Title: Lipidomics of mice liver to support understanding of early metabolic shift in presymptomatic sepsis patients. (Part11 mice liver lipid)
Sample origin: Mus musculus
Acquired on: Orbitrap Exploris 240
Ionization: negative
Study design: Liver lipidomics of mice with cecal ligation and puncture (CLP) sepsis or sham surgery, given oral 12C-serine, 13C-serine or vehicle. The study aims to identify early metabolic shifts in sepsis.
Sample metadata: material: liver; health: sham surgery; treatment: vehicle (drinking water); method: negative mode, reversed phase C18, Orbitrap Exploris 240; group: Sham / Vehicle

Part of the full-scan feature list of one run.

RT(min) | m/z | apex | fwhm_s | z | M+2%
7.26 | 202.079 | 2.1e6 | 10 | 1 | -
7.28 | 826.560 | 6.0e7 | 10 | 1 | 13
7.28 | 765.517 | 2.4e6 | 10 | 1 | -
7.31 | 762.507 | 9.2e7 | 9 | 1 | 13
7.33 | 816.530 | 6.2e5 | 16 | - | -
7.34 | 830.494 | 2.5e6 | 13 | 1 | 15
7.34 | 895.550 | 9.2e5 | 15 | - | -
7.35 | 892.465 | 1.5e6 | 13 | 1 | 16
7.36 | 956.517 | 9.1e5 | 15 | - | -
7.41 | 210.950 | 1.2e6 | 6 | - | -
7.42 | 256.955 | 1.2e6 | 6 | - | -
7.42 | 493.242 | 9.3e5 | 6 | 1 | -
7.44 | 920.563 | 1.2e6 | 7 | 1 | 17
7.46 | 871.163 | 6.7e5 | 5 | 1 | 43
7.46 | 869.164 | 6.0e5 | 6 | - | -
7.47 | 852.575 | 1.5e7 | 9 | 1 | 15
7.47 | 856.510 | 1.6e6 | 7 | 1 | 13
7.47 | 918.482 | 8.7e5 | 7 | 1 | 16
7.48 | 810.528 | 4.5e6 | 7 | 1 | 15
7.48 | 747.518 | 2.5e6 | 9 | 1 | 14
7.48 | 861.550 | 2.1e6 | 7 | 1 | 14
7.49 | 580.494 | 6.8e5 | 8 | 1 | -
7.50 | 788.523 | 3.0e7 | 8 | 1 | 14
7.50 | 743.139 | 2.5e7 | 8 | 1 | 57
7.50 | 833.189 | 2.0e6 | 8 | 1 | 75
7.50 | 789.144 | 1.5e6 | 6 | 1 | 67
7.50 | 727.108 | 9.5e5 | 7 | 1 | 65
7.52 | 817.156 | 1.8e6 | 7 | 1 | 70
7.54 | 803.196 | 1.6e6 | 7 | 1 | 58
7.55 | 202.079 | 2.1e6 | 11 | 1 | -
7.59 | 802.560 | 1.3e8 | 10 | 1 | 13
7.62 | 595.101 | 4.2e6 | 7 | 1 | 37
7.63 | 667.141 | 9.2e6 | 8 | 1 | 50
7.63 | 713.146 | 1.3e6 | 8 | 1 | 45
7.63 | 933.520 | 1.1e6 | 14 | - | -
7.64 | 870.547 | 4.0e6 | 14 | 1 | 16
7.64 | 792.531 | 1.2e6 | 15 | 1 | 41
7.66 | 932.518 | 2.1e6 | 14 | - | -
7.66 | 493.242 | 1.1e6 | 13 | - | -
7.67 | 854.522 | 6.5e5 | 14 | 1 | -
7.68 | 1000.505 | 8.6e5 | 8 | 1 | 16
7.68 | 938.534 | 7.1e5 | 8 | 1 | 19
7.73 | 206.973 | 6.7e6 | 22 | 1 | -
7.73 | 221.025 | 1.2e6 | 21 | - | -
7.73 | 299.002 | 6.2e5 | 10 | - | -
7.79 | 864.575 | 1.1e6 | 9 | 1 | 19
7.79 | 958.533 | 7.8e5 | 12 | - | -
7.79 | 831.584 | 6.5e5 | 10 | - | -
7.81 | 743.138 | 1.2e6 | 9 | - | -
7.82 | 828.575 | 2.1e7 | 11 | 1 | 14
7.82 | 896.563 | 1.5e6 | 12 | 1 | 17
7.82 | 744.139 | 9.5e5 | 8 | 1 | 39
7.84 | 738.508 | 4.5e7 | 9 | 1 | 12
7.84 | 874.482 | 6.3e5 | 10 | - | -
7.85 | 868.465 | 1.7e6 | 10 | 1 | 16
7.85 | 1478.024 | 7.3e5 | 7 | 1 | 45
7.86 | 806.495 | 2.7e6 | 10 | 1 | 14
7.86 | 936.453 | 6.9e5 | 11 | - | -
7.98 | 1040.122 | 2.6e6 | 9 | 1 | -
7.98 | 1032.091 | 2.2e6 | 8 | 1 | 56
7.98 | 1043.120 | 1.9e6 | 10 | - | -
7.98 | 1030.093 | 1.4e6 | 9 | 1 | -
7.98 | 1045.118 | 7.4e5 | 9 | 1 | -
7.99 | 1026.194 | 1.4e6 | 8 | - | -
8.00 | 1021.197 | 1.2e7 | 9 | 1 | 80
8.02 | 1019.221 | 1.1e6 | 11 | 1 | -
8.02 | 297.047 | 1.1e6 | 9 | 1 | 13
8.02 | 977.230 | 7.2e5 | 9 | - | -
8.02 | 240.059 | 6.9e5 | 9 | 1 | -
8.03 | 951.234 | 2.3e7 | 9 | 1 | 79
8.03 | 313.078 | 8.9e6 | 9 | 1 | 12
8.03 | 239.060 | 5.4e6 | 10 | - | -
8.03 | 943.204 | 3.9e6 | 9 | 1 | 45
8.03 | 223.028 | 3.6e6 | 9 | - | -
8.03 | 941.205 | 3.5e6 | 9 | 1 | -
8.03 | 968.223 | 1.8e6 | 10 | 1 | 77
8.03 | 387.097 | 1.0e6 | 10 | 1 | 23
8.03 | 978.231 | 7.2e5 | 9 | 1 | 47
8.03 | 241.056 | 6.1e5 | 9 | - | -
8.05 | 1042.120 | 2.9e6 | 9 | - | -
8.05 | 1050.153 | 2.5e6 | 9 | 1 | 79
8.05 | 1044.118 | 1.4e6 | 9 | - | -
8.07 | 962.468 | 8.2e5 | 11 | 1 | 20
8.08 | 894.481 | 1.6e6 | 10 | 1 | 18
8.08 | 840.576 | 6.5e5 | 9 | 1 | -
8.08 | 461.116 | 6.0e5 | 9 | - | -
8.09 | 764.523 | 3.5e7 | 9 | 1 | 12
8.09 | 832.510 | 2.9e6 | 9 | 1 | 15
8.09 | 900.498 | 7.0e5 | 10 | 1 | -
8.10 | 887.565 | 1.3e6 | 9 | 1 | 16
8.12 | 797.604 | 2.3e6 | 9 | 1 | 12
8.12 | 947.182 | 1.1e6 | 11 | 1 | 72
8.13 | 743.139 | 2.4e7 | 9 | 1 | 56
8.13 | 789.144 | 1.8e6 | 8 | 1 | 59
8.14 | 833.189 | 2.6e6 | 9 | 1 | 68
8.14 | 869.165 | 1.3e6 | 11 | 1 | 101
8.14 | 815.178 | 7.3e5 | 7 | 1 | 61
8.15 | 845.468 | 6.2e5 | 10 | - | -
8.17 | 852.575 | 1.2e6 | 16 | 1 | -
8.19 | 714.508 | 2.7e7 | 9 | 1 | 11
8.19 | 782.495 | 2.1e6 | 9 | 1 | 12
8.19 | 844.465 | 1.2e6 | 9 | - | -
8.20 | 828.575 | 6.5e6 | 11 | 1 | 15
8.20 | 567.088 | 8.7e5 | 7 | 1 | 31
8.21 | 912.452 | 6.2e5 | 11 | 1 | -
8.22 | 667.141 | 1.0e6 | 8 | 1 | 48
8.22 | 896.562 | 5.9e5 | 11 | 1 | 16
8.26 | 746.512 | 2.2e6 | 9 | 1 | 13
8.31 | 899.565 | 5.8e5 | 9 | 1 | 20
8.40 | 776.523 | 1.7e6 | 9 | 1 | 14
8.41 | 816.575 | 7.4e5 | 11 | 1 | -
8.42 | 840.575 | 1.6e6 | 9 | 1 | 14
8.43 | 740.523 | 1.6e7 | 10 | 1 | 12
8.43 | 808.510 | 1.6e6 | 10 | 1 | 14
8.44 | 870.481 | 9.4e5 | 10 | 1 | 16
8.45 | 854.591 | 6.7e5 | 13 | 1 | 17
8.61 | 304.914 | 7.0e5 | 71 | - | -
8.67 | 764.523 | 1.6e6 | 16 | 1 | -
8.77 | 816.576 | 1.7e6 | 11 | 1 | 14
8.94 | 722.512 | 3.2e6 | 9 | 1 | 11
8.94 | 854.591 | 7.2e5 | 10 | - | -
8.98 | 493.242 | 1.1e6 | 48 | - | -
8.98 | 1076.537 | 6.0e5 | 12 | 1 | -
8.99 | 881.600 | 8.1e5 | 11 | 1 | -
9.00 | 946.578 | 2.2e6 | 11 | 1 | 17
9.00 | 868.562 | 6.7e5 | 11 | 1 | -
9.00 | 202.079 | 6.3e5 | 13 | 1 | -
9.01 | 878.591 | 2.1e7 | 11 | 1 | 17
9.02 | 1008.549 | 1.2e6 | 11 | 1 | -
9.02 | 817.157 | 1.1e6 | 8 | 1 | 65
9.03 | 1014.565 | 5.9e5 | 12 | 1 | 19
9.05 | 752.523 | 2.0e6 | 9 | 1 | 15
9.05 | 256.955 | 1.6e6 | 57 | - | -
9.09 | 748.528 | 9.0e5 | 15 | 1 | -
9.11 | 778.560 | 5.1e6 | 11 | 1 | 12
9.11 | 766.539 | 5.8e5 | 11 | 1 | 34
9.28 | 249.978 | 8.0e5 | 3 | 1 | -
9.28 | 802.560 | 6.7e5 | 3 | 1 | -
9.28 | 235.926 | 6.0e5 | 3 | - | -
9.34 | 854.591 | 6.9e5 | 11 | - | -
9.42 | 804.576 | 4.1e7 | 12 | 1 | 13
9.42 | 1002.520 | 9.3e5 | 16 | 1 | -
9.42 | 940.549 | 8.9e5 | 16 | - | -
9.42 | 856.538 | 6.5e5 | 13 | 1 | -
9.43 | 872.563 | 3.6e6 | 14 | 1 | 15
9.43 | 934.533 | 1.9e6 | 13 | 1 | 16
9.43 | 728.523 | 5.9e5 | 10 | 1 | 11
9.44 | 794.547 | 1.1e6 | 14 | 1 | 44
9.47 | 817.157 | 1.3e6 | 12 | 1 | 64
9.48 | 727.108 | 5.8e5 | 10 | 1 | 54
9.51 | 961.212 | 1.3e6 | 9 | 1 | 66
9.53 | 299.002 | 7.8e5 | 58 | - | -
9.63 | 582.510 | 8.7e6 | 8 | 1 | 8
9.63 | 650.497 | 3.7e6 | 8 | 1 | 8
9.63 | 572.481 | 2.3e6 | 9 | 1 | 32
9.63 | 599.500 | 1.1e6 | 9 | 1 | 8
9.63 | 652.473 | 6.6e5 | 8 | 1 | -
9.65 | 844.562 | 7.5e5 | 14 | 1 | 46
9.66 | 923.582 | 1.2e6 | 15 | 1 | 9
9.67 | 202.079 | 1.0e6 | 14 | 1 | -
9.68 | 984.549 | 1.2e6 | 15 | 1 | 21
9.69 | 854.591 | 3.3e7 | 12 | 1 | 16
9.70 | 790.539 | 3.6e7 | 11 | 1 | 13
9.70 | 922.578 | 2.3e6 | 15 | - | -
9.70 | 858.526 | 2.2e6 | 14 | 1 | -
9.70 | 920.496 | 1.3e6 | 14 | - | -
9.74 | 921.500 | 6.5e5 | 14 | 1 | -
9.75 | 830.591 | 2.9e6 | 16 | 1 | 15
9.78 | 803.105 | 1.4e6 | 9 | 1 | 64
9.82 | 816.554 | 8.5e5 | 10 | 1 | 15
9.83 | 880.606 | 1.3e6 | 11 | 1 | 16
9.91 | 304.914 | 6.7e5 | 16 | - | -
10.04 | 766.539 | 1.2e6 | 11 | 1 | 15
10.05 | 1028.536 | 8.8e5 | 16 | - | -
10.06 | 206.973 | 6.6e6 | 90 | 1 | 2
10.06 | 882.553 | 5.8e5 | 13 | - | -
10.10 | 830.591 | 4.0e7 | 12 | 1 | 15
10.10 | 898.578 | 3.7e6 | 14 | 1 | 15
10.10 | 960.549 | 1.8e6 | 14 | 1 | 18
10.10 | 221.025 | 1.2e6 | 90 | - | -
10.11 | 875.144 | 7.2e5 | 9 | 1 | 80
10.12 | 965.195 | 2.0e6 | 9 | 1 | 82
10.12 | 820.563 | 1.1e6 | 13 | 1 | -
10.12 | 893.155 | 1.0e6 | 10 | 1 | 79
10.12 | 966.565 | 8.6e5 | 15 | - | -
10.20 | 210.950 | 1.8e6 | 38 | - | -
10.20 | 716.523 | 1.6e6 | 14 | 1 | -
10.20 | 856.606 | 8.8e5 | 15 | 1 | 16
10.21 | 1025.161 | 8.0e5 | 14 | 1 | 104
10.21 | 299.002 | 7.9e5 | 36 | 1 | -
10.38 | 964.484 | 1.2e6 | 17 | - | -
10.38 | 902.513 | 1.1e6 | 17 | 1 | -
10.38 | 824.497 | 5.8e5 | 18 | 1 | -
10.39 | 743.139 | 2.7e6 | 9 | 1 | 60
10.42 | 835.529 | 2.7e6 | 15 | - | -
10.42 | 850.501 | 5.8e5 | 15 | - | -
10.43 | 1126.170 | 6.1e5 | 16 | - | -
10.45 | 766.539 | 8.4e7 | 12 | 1 | 13
10.45 | 223.028 | 4.7e6 | 10 | - | -
10.45 | 896.496 | 3.0e6 | 15 | - | -
